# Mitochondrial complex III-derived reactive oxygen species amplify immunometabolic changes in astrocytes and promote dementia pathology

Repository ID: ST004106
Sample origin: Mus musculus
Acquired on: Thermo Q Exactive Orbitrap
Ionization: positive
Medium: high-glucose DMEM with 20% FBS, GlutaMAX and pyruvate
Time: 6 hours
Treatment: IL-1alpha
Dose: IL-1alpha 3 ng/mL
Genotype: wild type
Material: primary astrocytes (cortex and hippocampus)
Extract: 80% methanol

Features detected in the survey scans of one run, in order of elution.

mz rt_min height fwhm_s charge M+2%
153.090 6.86 9.5e4 29 - -
160.096 6.86 9.1e4 17 - -
401.152 6.86 6.8e4 9 - -
142.948 6.86 6.5e4 6 - -
107.967 6.86 4.3e4 18 - -
417.126 6.86 4.0e4 9 - -
100.112 6.86 3.8e4 15 - -
171.112 6.88 3.2e5 142 - -
472.226 6.88 1.7e5 11 1 -
85.028 6.88 1.4e5 7 - -
305.095 6.88 1.1e5 11 - -
164.070 6.88 8.5e4 13 - -
193.045 6.88 6.6e4 11 - -
240.027 6.88 6.0e4 10 - -
367.704 6.88 4.3e4 10 - -
155.081 6.88 4.2e4 11 - -
149.023 6.88 4.1e4 8 - -
147.076 6.88 3.6e4 27 - -
450.244 6.90 3.6e5 10 1 15
226.104 6.90 3.0e5 15 1 -
175.118 6.90 2.7e5 27 - -
205.120 6.90 1.9e5 9 - -
147.112 6.90 1.4e5 29 - -
494.208 6.90 8.9e4 10 - -
204.138 6.90 8.2e4 13 - -
346.071 6.90 5.0e4 8 - -
439.108 6.90 4.6e4 9 - -
216.089 6.90 3.9e4 7 - -
236.124 6.92 1.6e5 17 - -
202.118 6.92 9.3e4 18 - -
102.091 6.92 8.5e4 75 - -
258.093 6.92 8.1e4 12 - -
191.048 6.92 7.6e4 10 - -
444.737 6.92 6.6e4 4 - -
213.098 6.92 6.4e4 29 - -
371.206 6.92 6.2e4 6 - -
215.138 6.92 5.3e4 28 - -
307.146 6.92 4.7e4 13 - -
172.096 6.92 4.6e4 6 - -
629.343 6.92 4.2e4 7 - -
289.068 6.92 4.2e4 11 - -
232.154 6.92 4.2e4 10 - -
399.202 6.92 4.1e4 7 - -
137.082 6.92 3.7e4 9 - -
85.028 6.94 1.3e5 8 - -
118.080 6.94 1.1e5 21 - -
350.712 6.94 1.0e5 8 2 -
145.049 6.94 1.0e5 15 - -
382.210 6.94 1.0e5 7 - -
382.711 6.94 8.4e4 5 - -
438.228 6.94 8.1e4 8 2 -
270.147 6.94 8.0e4 26 - -
455.221 6.94 7.8e4 6 - -
569.323 6.94 7.4e4 7 1 -
734.400 6.94 7.3e4 6 - -
554.216 6.94 5.7e4 10 1 -
625.288 6.94 5.5e4 10 - -
285.165 6.94 5.4e4 11 - -
521.234 6.94 5.3e4 8 - -
305.678 6.94 5.2e4 7 - -
456.224 6.94 5.0e4 10 - -
427.177 6.94 4.9e4 12 - -
787.601 6.94 4.6e4 11 - -
348.173 6.96 3.7e5 15 1 12
176.065 6.96 3.0e5 15 1 -
367.168 6.96 2.1e5 15 1 -
460.223 6.96 1.9e5 13 1 -
591.305 6.96 1.6e5 8 1 49
277.150 6.96 1.6e5 15 - -
427.244 6.96 1.5e5 7 2 -
383.142 6.96 1.3e5 11 - -
428.244 6.96 1.2e5 5 - -
516.260 6.96 1.1e5 11 1 -
498.250 6.96 9.4e4 10 - -
439.229 6.96 7.3e4 8 - -
120.047 6.96 6.0e4 49 - -
444.236 6.96 5.9e4 6 - -
514.767 6.96 5.3e4 6 - -
426.192 6.96 4.9e4 11 - -
438.241 6.98 3.2e5 13 1 14
118.080 6.98 2.1e5 13 - -
700.417 6.98 9.9e4 10 1 59
158.165 6.98 8.7e4 129 - -
520.232 6.98 8.6e4 13 - -
439.729 6.98 7.1e4 8 - -
136.112 6.98 4.4e4 19 - -
383.210 7.00 6.4e4 5 - -
334.100 7.00 6.0e4 12 - -
87.093 7.00 5.6e4 10 - -
137.065 7.00 5.0e4 11 - -
365.158 7.00 4.4e4 15 - -
98.071 7.02 2.9e5 24 - -
279.098 7.02 1.4e5 38 - -
132.114 7.02 8.2e4 13 - -
232.102 7.02 7.1e4 15 - -
427.105 7.02 4.2e4 12 - -
76.039 7.02 3.6e4 12 - -
460.238 7.04 4.3e4 11 - -
518.239 7.04 3.6e4 15 - -
118.081 7.06 4.0e5 7 - -
133.099 7.06 2.7e5 5 - -
321.201 7.06 8.9e4 11 - -
118.094 7.06 8.3e4 13 - -
118.097 7.06 5.2e4 9 - -
186.112 7.06 3.6e4 10 - -
169.079 7.06 3.3e4 9 - -
223.165 7.08 1.6e5 11 - -
258.073 7.08 6.0e4 16 - -
100.039 7.08 4.3e4 6 - -
460.088 7.08 3.7e4 7 - -
117.102 7.08 3.4e4 13 - -
221.115 7.08 3.3e4 15 - -
174.112 7.08 3.3e4 23 - -
373.181 7.10 2.2e5 17 1 19
235.165 7.10 1.8e5 9 - -
395.163 7.10 1.1e5 16 1 -
302.108 7.10 7.6e4 12 - -
128.953 7.10 7.0e4 15 - -
192.101 7.10 5.6e4 10 - -
122.071 7.10 4.6e4 14 - -
338.104 7.10 4.0e4 23 - -
269.010 7.10 3.8e4 7 - -
209.092 7.12 2.4e5 13 1 -
156.042 7.12 2.3e5 11 - -
283.113 7.12 2.1e5 11 1 17
324.090 7.12 1.5e5 10 - -
202.107 7.12 1.4e5 16 - -
378.085 7.12 1.3e5 32 1 34
264.081 7.12 8.8e4 13 - -
177.136 7.12 8.3e4 13 - -
199.041 7.12 6.5e4 15 - -
192.065 7.12 5.3e4 6 - -
288.030 7.12 3.3e4 7 - -
243.983 7.12 3.0e4 7 - -
119.083 7.15 2.9e5 13 - -
118.092 7.15 2.4e5 13 - -
247.003 7.15 1.8e5 13 - -
241.103 7.15 6.4e4 18 - -
329.005 7.15 5.8e4 11 - -
225.038 7.15 5.7e4 15 - -
457.151 7.15 3.9e4 10 - -
350.017 7.15 3.8e4 7 - -
455.171 7.15 3.6e4 14 - -
184.065 7.15 3.5e4 7 - -
225.083 7.15 3.2e4 11 - -
96.063 7.17 4.1e4 14 - -
266.053 7.17 3.8e4 18 - -
318.077 7.19 2.0e5 33 - -
184.096 7.19 5.7e4 18 - -
334.051 7.19 5.6e4 15 - -
278.170 7.19 4.4e4 9 - -
269.087 7.21 2.4e5 15 - -
336.124 7.21 1.4e5 34 1 -
294.114 7.21 1.0e5 31 1 33
382.094 7.21 7.5e4 30 - -
357.098 7.21 5.3e4 22 - -
296.095 7.21 4.9e4 9 - -
236.074 7.23 2.7e5 38 - -
307.043 7.23 2.2e5 17 - -
197.000 7.23 1.0e5 20 - -
327.140 7.23 9.2e4 13 - -
380.114 7.23 8.5e4 34 1 -
98.060 7.23 5.2e4 105 - -
336.074 7.23 5.0e4 14 - -
238.071 7.23 4.6e4 20 - -
228.232 7.23 4.4e4 123 - -
403.176 7.25 9.5e4 15 - -
332.096 7.25 8.2e4 12 - -
257.123 7.25 7.2e4 14 - -
451.138 7.25 7.0e4 17 - -
355.119 7.25 6.5e4 15 - -
334.100 7.25 5.5e4 16 - -
407.148 7.25 3.8e4 17 - -
359.078 7.25 3.3e4 16 - -
602.235 7.25 3.2e4 9 - -
391.147 7.25 3.2e4 11 - -
133.099 7.27 3.6e5 11 - -
348.173 7.27 3.1e5 15 - -
520.232 7.27 1.0e5 12 1 -
86.093 7.27 7.2e4 14 - -
427.177 7.27 7.0e4 12 - -
368.170 7.27 6.3e4 14 - -
404.179 7.27 4.7e4 9 - -
87.093 7.27 4.4e4 12 - -
369.166 7.27 3.7e4 10 - -
438.242 7.29 3.0e5 11 1 15
214.092 7.29 2.9e5 16 - -
138.066 7.29 1.4e5 11 - -
591.305 7.29 1.1e5 10 1 36
405.124 7.29 1.1e5 15 1 -
427.244 7.29 9.6e4 6 2 -
382.210 7.29 9.0e4 10 - -
701.419 7.29 7.7e4 7 1 -
382.711 7.29 7.5e4 7 2 -
438.729 7.29 7.3e4 10 - -
439.229 7.29 6.9e4 10 2 -
516.260 7.29 6.9e4 14 - -
438.228 7.29 6.8e4 9 - -
220.069 7.29 6.3e4 7 - -
138.049 7.29 5.2e4 18 - -
